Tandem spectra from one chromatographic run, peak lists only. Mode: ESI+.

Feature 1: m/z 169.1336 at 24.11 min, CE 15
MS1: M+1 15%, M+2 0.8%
strong (>30%): 109.0726 109.5006 151.4684 165.3395 169.1368

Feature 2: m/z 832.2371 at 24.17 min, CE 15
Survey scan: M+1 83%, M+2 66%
strong (>30%): 221.0845 281.0505 355.0695 356.0705
medium (5-30%): 147.0657 207.0322 222.0864 266.9988 267.9980 282.0503 283.0453 283.0519 326.9637 341.0159 342.0192 357.0687 400.9814 401.9855 415.0319 416.0394 429.0828 429.0963 832.2280 832.2440
weak (<5%): 208.0329 268.9960 324.9862

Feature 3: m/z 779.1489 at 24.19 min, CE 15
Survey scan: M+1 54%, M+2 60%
strong (>30%): 779.1480
medium (5-30%): 114.8901 509.4497 521.4581
weak (<5%): 176.8733 278.8170 285.2483 299.2555 429.4181 434.7900 487.4550 495.4226 498.3949 509.4573 512.7432 514.4523 521.4417 523.4113 523.4646 527.9193 528.0842 540.0865 546.2548 591.2015 621.5865 626.5737 635.9832 647.5649 649.0789 653.2395 700.3266 707.0516 715.5792 729.1833 749.8745 753.6556

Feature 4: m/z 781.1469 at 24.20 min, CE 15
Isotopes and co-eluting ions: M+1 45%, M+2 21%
strong (>30%): 285.8547 781.1362 781.1507
medium (5-30%): 112.8962 113.0569 114.8943 160.9056 177.1087 219.0088 227.1986 227.2056 280.2210 362.2705 371.2137 396.1120 401.6729 419.1204 453.0047 487.4481 494.6809 509.4446 509.4613 523.4698 536.4453 537.4787 579.5386 593.5494 624.6177 630.9662 646.5026 713.9135 748.2148 750.3744 751.5388 755.5920 758.1844

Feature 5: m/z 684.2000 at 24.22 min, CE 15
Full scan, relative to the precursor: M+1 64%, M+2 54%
strong (>30%): 221.0840 341.0169 355.0701 429.0883
medium (5-30%): 147.0659 149.0464 207.0321 208.0384 222.0870 266.9987 267.9972 281.0505 282.0531 283.0503 324.9869 342.0173 343.0168 356.0700 400.9824 430.0877 431.0866 475.0044 684.2034
weak (<5%): 147.0705 209.0318 325.9841 684.1919

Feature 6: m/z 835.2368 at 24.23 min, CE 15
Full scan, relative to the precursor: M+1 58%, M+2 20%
strong (>30%): 221.0852 266.9997 281.0485 282.0519 283.0455 341.0230 355.0689 356.0701 357.0674
medium (5-30%): 147.0665 149.0461 207.0319 208.0317 222.0860 223.0847 224.0855 267.9975 268.9940 281.0567 283.0561 324.9879 326.9651 339.0360 341.0145 342.0204 343.0163 358.0678 402.9783 415.0309 417.0328 418.0396 431.0905 504.0999 538.4926 833.2445 835.2357

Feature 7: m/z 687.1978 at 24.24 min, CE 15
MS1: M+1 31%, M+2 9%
strong (>30%): 147.0656 207.0336 221.0838 222.0842 282.0487 283.0484 341.0192 342.0171 343.0156 355.0677 429.0905 430.0879 431.0849 432.0888
medium (5-30%): 209.0349 223.0813 223.0866 267.0031 268.9948 269.9987 281.0460 325.3869 326.9844 343.0259 344.0115 344.0206 345.0080 356.0700 357.0632 357.0745 402.9852 431.0707 432.0794 433.0771 609.4896 687.1973

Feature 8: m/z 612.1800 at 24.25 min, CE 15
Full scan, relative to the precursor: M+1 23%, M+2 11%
strong (>30%): 147.0674 221.0834 267.0004 281.0531 355.0677 356.0692 357.0698
medium (5-30%): 147.0633 223.0820 256.2451 265.0209 266.9909 268.9944 269.9995 281.0454 282.0522 283.0460 283.0521 285.0097 326.9581 355.0803 356.0618 357.0588 373.0989 384.9564 386.9510 395.9515 400.9899 401.9829 402.9837 403.9694 417.7379 430.3400 446.3312 539.3647 612.1718

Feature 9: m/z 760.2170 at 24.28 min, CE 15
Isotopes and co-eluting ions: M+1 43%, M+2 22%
strong (>30%): 147.0661 281.0513 282.0512 283.0479 341.0167
medium (5-30%): 149.0457 207.0309 208.0307 221.0842 222.0832 222.0888 223.0834 251.9635 266.9971 271.0775 284.0464 324.9856 326.9605 326.9674 328.9593 342.0125 342.0214 343.0161 345.0110 355.0660 356.0701 415.0326 416.0370 417.0253 429.0884 430.0941 431.0871 505.1021 506.1052 760.2100 760.2267

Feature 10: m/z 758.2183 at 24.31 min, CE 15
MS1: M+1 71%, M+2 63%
strong (>30%): 281.0506 341.0174
medium (5-30%): 147.0656 207.0323 221.0848 266.9982 282.0497 282.0575 283.0484 326.9645 342.0186 343.0159 355.0681 356.0693 415.0348 415.0426 416.0389 429.0875 503.1056 504.1046 505.1062 758.2224
weak (<5%): 149.0450 222.0836 299.0617 357.0632 430.0881

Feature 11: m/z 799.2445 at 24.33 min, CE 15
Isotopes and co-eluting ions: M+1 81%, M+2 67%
strong (>30%): 112.8954 154.1258 446.6528 492.3940 493.4112 498.3170 499.6659 502.8460 517.4045 531.5149 531.6109 601.5230 616.8660 632.4330 646.7980 657.5812 708.2203 718.5952 721.4668 728.0203 772.6512
medium (5-30%): 161.1243 169.8537 184.0743 257.0847 345.0481 396.8242 424.9016 526.4681 551.2963 559.4737 649.0402 663.4532 699.7872

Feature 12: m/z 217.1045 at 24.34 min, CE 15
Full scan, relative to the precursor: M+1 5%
strong (>30%): 103.0565 109.0515 119.0817 122.0834 130.0613 135.0887 152.0494 159.0921 162.0652 163.1255 206.1104

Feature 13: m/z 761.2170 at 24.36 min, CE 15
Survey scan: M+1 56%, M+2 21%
strong (>30%): 147.0639 148.0664 207.0324 221.0830 266.9975 281.0491 282.0514 283.0455 283.0526 328.9609 341.0190 343.0080 355.0706
medium (5-30%): 147.0678 149.0440 208.0310 209.0275 222.0862 223.0818 267.0124 269.9950 284.0553 326.9649 326.9840 327.9660 342.0172 343.0194 344.0100 357.0686 415.0385 417.0276 430.0937 431.0839 504.1017 505.1101 761.2129

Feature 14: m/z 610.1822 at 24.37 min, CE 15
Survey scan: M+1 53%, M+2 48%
strong (>30%): 266.9985 281.0503 355.0700
medium (5-30%): 147.0668 149.0453 221.0832 222.0836 268.0016 282.0491 283.0464 356.0656 356.0737 357.0704 400.9850 401.9853 415.0383 610.1808
weak (<5%): 148.0660 268.9932 299.0602 326.9701 402.9784 417.0298

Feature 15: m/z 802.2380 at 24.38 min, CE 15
strong (>30%): 140.8900 234.1599
medium (5-30%): 152.9746 179.1214 187.1321 217.1921 234.7489 281.0521 322.2545 330.8937 383.2917 395.2975 460.0656 480.6924 499.1468 534.2630 543.1670 564.9223 566.0280 652.0942 665.4200 666.4310 667.2194 697.9956 698.6907 739.7499 775.6141 776.2472 783.8467
weak (<5%): 395.7897 509.5824 525.9837 581.4340 596.5898 637.3229 672.4468

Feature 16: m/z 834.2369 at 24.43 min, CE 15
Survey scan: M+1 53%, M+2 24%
strong (>30%): 221.0840 266.9990 268.0015 281.0505 355.0687 356.0688 357.0703 834.2378
medium (5-30%): 147.0662 149.0458 207.0327 208.0339 222.0834 223.0800 223.0891 251.9717 268.9917 268.9974 269.9937 282.0513 283.0455 283.0521 284.0442 299.0568 326.9674 327.9663 328.9653 341.0149 342.0160 343.0155 358.0666 401.9902 415.0371 429.0874 430.0900 431.0913

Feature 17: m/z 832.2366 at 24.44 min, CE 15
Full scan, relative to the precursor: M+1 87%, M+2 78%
strong (>30%): 221.0843 266.9979 281.0510 341.0165 355.0693 356.0696
medium (5-30%): 147.0656 149.0439 207.0326 222.0862 282.0519 283.0494 326.9671 342.0118 342.0191 343.0169 357.0658 400.9818 415.0398 429.0869 832.2381
weak (<5%): 223.0804 268.0016

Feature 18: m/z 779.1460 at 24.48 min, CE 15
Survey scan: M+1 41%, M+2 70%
strong (>30%): 779.1388
medium (5-30%): 109.1020 114.8921 142.8555 178.0793 236.1522 256.2624 261.0724 283.2624 289.1109 307.9895 322.7211 357.0637 365.2291 440.9590 447.9965 452.2699 467.3266 469.5026 484.3609 509.4502 511.5562 520.6663 521.4466 523.4663 537.4769 551.4983 585.1179 627.7136 677.0607 703.3171 731.3683 743.4494 743.5578 760.9155 763.4399

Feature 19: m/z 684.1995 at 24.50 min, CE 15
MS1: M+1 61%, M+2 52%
strong (>30%): 207.0332 221.0843 281.0512 341.0171 342.0169 355.0663 429.0885
medium (5-30%): 147.0656 149.0461 225.0404 266.9941 267.0004 267.9983 268.9964 282.0502 292.0172 324.9847 343.0128 356.0699 400.9861 401.9792 430.0887 431.0853 684.2033
weak (<5%): 222.0804 344.0122 359.0266

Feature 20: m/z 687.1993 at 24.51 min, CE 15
strong (>30%): 148.0667 207.0322 222.0850 341.0179 342.0160 343.0182 356.0685 402.9802 431.0863 432.0862
medium (5-30%): 147.0676 208.0368 209.0276 209.0342 221.0809 221.0880 252.9601 266.9953 267.0009 267.9971 268.9975 282.0546 283.0492 325.9858 326.9816 343.0065 344.0160 355.0631 355.0737 357.0680 401.9781 403.9792 430.0899 431.0759 578.9121 687.2037

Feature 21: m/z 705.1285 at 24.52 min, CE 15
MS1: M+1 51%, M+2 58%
strong (>30%): 477.3774 705.1205 705.1366
medium (5-30%): 133.8566 140.0327 148.0157 178.8741 201.1183 260.9012 292.1989 293.2968 297.3027 300.0449 309.2838 318.7175 367.3002 393.2332 396.2748 428.3242 481.3473 493.3842 495.2702 503.8101 505.9552 560.8297 593.2309 606.5970 610.4037 626.4504 662.2689 669.9455 680.5942 684.2881 684.5852 691.3157 700.5632

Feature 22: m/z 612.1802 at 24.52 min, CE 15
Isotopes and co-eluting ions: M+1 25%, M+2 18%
strong (>30%): 221.0824 266.9978 268.9934 281.0513 283.0481 355.0689 356.0683 357.0638 357.0730
medium (5-30%): 147.0665 149.0427 191.2036 207.0313 222.0892 223.0776 223.0831 252.9524 252.9645 265.0162 266.0186 267.9952 282.0469 283.0377 285.0091 311.2086 319.1934 327.9613 355.0582 358.0612 358.0706 374.8055 402.9813 413.7876 483.1663 520.5772 588.3929

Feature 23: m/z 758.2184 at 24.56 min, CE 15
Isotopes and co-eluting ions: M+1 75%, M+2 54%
strong (>30%): 221.0841 281.0497 282.0528 341.0167
medium (5-30%): 147.0651 149.0457 207.0313 222.0857 266.9991 283.0478 324.9839 326.9662 327.9620 342.0167 343.0152 355.0695 356.0688 357.0703 415.0342 416.0352 429.0875 430.0860 503.1072 504.1078 758.2173
weak (<5%): 267.9987 431.0849 505.0998

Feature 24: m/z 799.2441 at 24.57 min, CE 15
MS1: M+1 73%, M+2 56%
strong (>30%): 118.8337 134.9932 144.1278 147.1159 184.0775 205.9586 221.0840 223.0936 278.2816 295.1060 351.9608 355.0800 416.8280 454.4387 458.2622 465.2458 491.3883 493.4045 494.4113 501.2028 505.4096 518.3215 519.4100 536.5856 556.7272 565.3312 613.3369 626.3856 639.9186 660.2984 670.7213 712.9980 765.5839 775.6623 776.5328 783.5187

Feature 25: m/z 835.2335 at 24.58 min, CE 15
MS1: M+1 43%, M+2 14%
strong (>30%): 164.1522 221.0844 268.9968 281.0490 281.0556 283.0485 341.0172 343.0173 355.0679 356.0710 357.0669 358.0673
medium (5-30%): 147.0666 207.0303 207.0347 208.0326 222.0849 223.0776 223.0835 266.9980 282.0462 297.0927 342.0217 357.9634 358.0752 359.0254 415.0323 415.3972 417.0440 429.0840 505.1068 580.1273 653.4109 752.3752 835.2283 835.2429

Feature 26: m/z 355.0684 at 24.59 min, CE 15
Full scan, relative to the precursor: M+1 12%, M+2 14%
strong (>30%): 324.9842 341.0167 342.2054
medium (5-30%): 114.8392 133.0462 159.1183 191.0100 202.1560 208.1093 211.8993 214.8578 214.9608 222.9369 228.1262 246.1174 251.9634 255.0461 263.1785 266.9985 267.0081 268.9746 268.9979 270.1879 285.0053 296.2898 313.1934 325.9820 326.9638 338.3396 340.1873 342.1965

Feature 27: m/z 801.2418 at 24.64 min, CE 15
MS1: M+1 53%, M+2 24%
strong (>30%): 105.9864 134.9350 136.8988 189.1497 254.0117 273.7743 315.2144 340.2553 356.9837 360.0262 364.2975 413.4555 436.3624 451.4887 455.8185 473.7359 485.2031 507.0135 527.4050 548.8751 553.7398 554.7703 568.4379 581.9941 637.9779 641.0736 665.4168 678.0597 692.7138 704.6317 717.7717 719.6288 740.1962 763.4737 770.4390 776.4130

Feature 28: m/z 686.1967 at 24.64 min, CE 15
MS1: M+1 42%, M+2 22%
strong (>30%): 147.0663 221.0843 341.0164 342.0177 343.0142 355.0661 429.0845 430.0885 431.0827
medium (5-30%): 149.0439 207.0318 208.0317 209.0287 222.0794 222.0866 223.0791 266.9922 267.0005 268.0003 268.9951 281.0484 281.0549 282.0528 325.9861 326.9790 342.0106 344.0149 356.0681 357.0665 361.0266 376.6901 400.9791 401.9796 402.9818 484.3542 686.2006

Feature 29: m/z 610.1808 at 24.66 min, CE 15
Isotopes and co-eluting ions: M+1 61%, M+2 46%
strong (>30%): 221.0830 266.9968 281.0505 355.0690 356.0678
medium (5-30%): 147.0633 147.0674 149.0434 265.0195 267.0031 267.9958 268.9938 282.0462 283.0483 326.9669 355.0591 356.0763 357.0689 400.9789 400.9887 402.9798 415.0276 415.0367 551.4073
weak (<5%): 178.8711 207.0315 222.0820 286.0149

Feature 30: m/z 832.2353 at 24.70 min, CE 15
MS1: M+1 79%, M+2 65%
strong (>30%): 221.0831 281.0498 355.0692
medium (5-30%): 147.0652 148.0656 207.0315 222.0848 266.9971 267.9958 282.0490 283.0470 326.9637 341.0145 342.0164 356.0697 357.0649 400.9807 415.0340 416.0292 429.0894 512.8235 832.2337
weak (<5%): 430.0902 504.1176

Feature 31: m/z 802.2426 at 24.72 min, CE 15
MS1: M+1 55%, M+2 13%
strong (>30%): 154.1210 179.9658 180.8243 346.2749 438.9682 499.4896 654.5366 723.4446 732.4764 752.3818 760.5648
medium (5-30%): 140.0837 180.2248 186.0204 233.8099 292.8609 355.1413 375.8346 480.9764 502.3538 504.0664 517.3813 538.4286 561.3450 593.7283 613.2774 664.2173 666.4246 692.4972 702.4508 709.4533 728.7508 767.6954 774.6538 780.3730 799.1546

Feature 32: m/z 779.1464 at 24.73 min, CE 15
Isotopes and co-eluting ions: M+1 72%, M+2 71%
strong (>30%): 458.8480 779.1412
medium (5-30%): 114.0790 144.1251 278.8896 350.8441 459.2264 508.4410 521.1343 522.4453 567.0840 614.2248 692.6981 694.2449 737.5762
weak (<5%): 197.0701 197.1284 243.9104 487.7900 507.4458 508.8701 509.4416 535.4664 536.4731 609.4768 695.5245

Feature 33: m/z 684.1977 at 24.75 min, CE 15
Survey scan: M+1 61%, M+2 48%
strong (>30%): 207.0318 221.0835 281.0501 341.0166 342.0166 355.0678 429.0868 430.0876
medium (5-30%): 147.0660 149.0446 209.0282 222.0837 223.0833 239.0947 266.9977 268.0026 282.0497 285.0094 324.9852 343.0135 356.0694 357.0633 400.9771 400.9860 401.9779 431.0834 432.0862 635.0062 684.1888 684.2006
weak (<5%): 267.9951 475.0020

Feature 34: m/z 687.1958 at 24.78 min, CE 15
strong (>30%): 207.0320 221.0847 223.0836 281.0479 343.0155 431.0862 432.0842
medium (5-30%): 147.0670 209.0305 222.0860 248.9919 266.9974 267.9983 269.0025 325.9866 326.9799 341.0151 341.0254 342.0143 344.0202 355.0696 356.0687 357.0598 357.0669 357.0754 358.0567 358.0692 359.0271 361.0282 400.9784 402.9785 403.9813 429.0789 429.0898 430.0881 450.3155

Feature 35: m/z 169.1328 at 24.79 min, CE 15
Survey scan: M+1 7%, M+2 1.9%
strong (>30%): 100.1099 111.0532 111.0882 112.0379 142.0681 151.0852 152.1091 153.0638

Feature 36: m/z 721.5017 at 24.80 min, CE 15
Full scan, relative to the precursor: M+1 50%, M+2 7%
strong (>30%): 123.0443 199.1420 218.8828 345.3120 367.2342 492.2079 534.3422 544.0992 629.3128 706.4816 721.4966
medium (5-30%): 149.0352 164.8281 301.0352 311.2968 321.9409 338.6897 347.3102 386.1098 451.3567 464.6843 472.5756 487.1805 492.3817 647.3501 663.3231 676.5828 697.5549 703.4489 713.3694 719.6401

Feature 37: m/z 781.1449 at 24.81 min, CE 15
strong (>30%): 781.1436
medium (5-30%): 114.8939 174.1802 243.8243 277.8162 294.2279 350.1712 371.2167 374.7755 443.1229 455.7938 458.3974 491.3640 509.4549 510.4986 519.8242 522.4583 523.4474 524.3021 535.4636 535.4747 536.4633 536.6709 536.9850 537.4860 564.9307 587.2083 607.6418 661.6159 705.0338 707.3525 707.4716 719.2660 731.2255 743.1317 769.0045

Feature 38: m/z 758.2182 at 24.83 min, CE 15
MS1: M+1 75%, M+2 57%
strong (>30%): 221.0843 281.0502 341.0165
medium (5-30%): 147.0652 149.0460 207.0331 266.9984 282.0511 283.0483 299.0616 326.9647 342.0179 355.0691 415.0341 429.0880 503.1063 758.2132
weak (<5%): 324.9879 327.9663 343.0193 416.0384 505.1022

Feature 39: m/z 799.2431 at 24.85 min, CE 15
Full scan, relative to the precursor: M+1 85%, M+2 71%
strong (>30%): 155.0704 160.9018 176.1268 184.0735 202.1661 230.1138 280.8691 312.2461 332.3001 355.0758 419.2942 421.0023 511.1780 559.7976 569.1412 590.6719 595.4447 645.6556 709.6833 712.6150 718.7067 793.9922
medium (5-30%): 133.0904 227.1941 259.0917 280.2609 322.7172 370.8280 416.3102 419.3573 552.7939 592.1735 624.7059 658.6005 662.8939 767.9140

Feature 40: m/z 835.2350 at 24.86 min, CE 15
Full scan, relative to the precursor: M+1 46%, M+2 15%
strong (>30%): 147.0650 176.0282 221.0842 281.0492 282.0487 283.0494 342.0149 355.0682 356.0654 357.0673
medium (5-30%): 149.0612 207.0301 207.0345 208.0301 222.0854 223.0850 266.9934 268.0022 268.9916 282.0560 283.0415 326.9670 341.0127 343.0170 356.0768 357.0588 358.0647 400.9835 401.9863 416.0383 417.0321 505.0953 537.4914 623.9231 835.2248 835.2379

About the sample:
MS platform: Waters SYNAPT G2-S
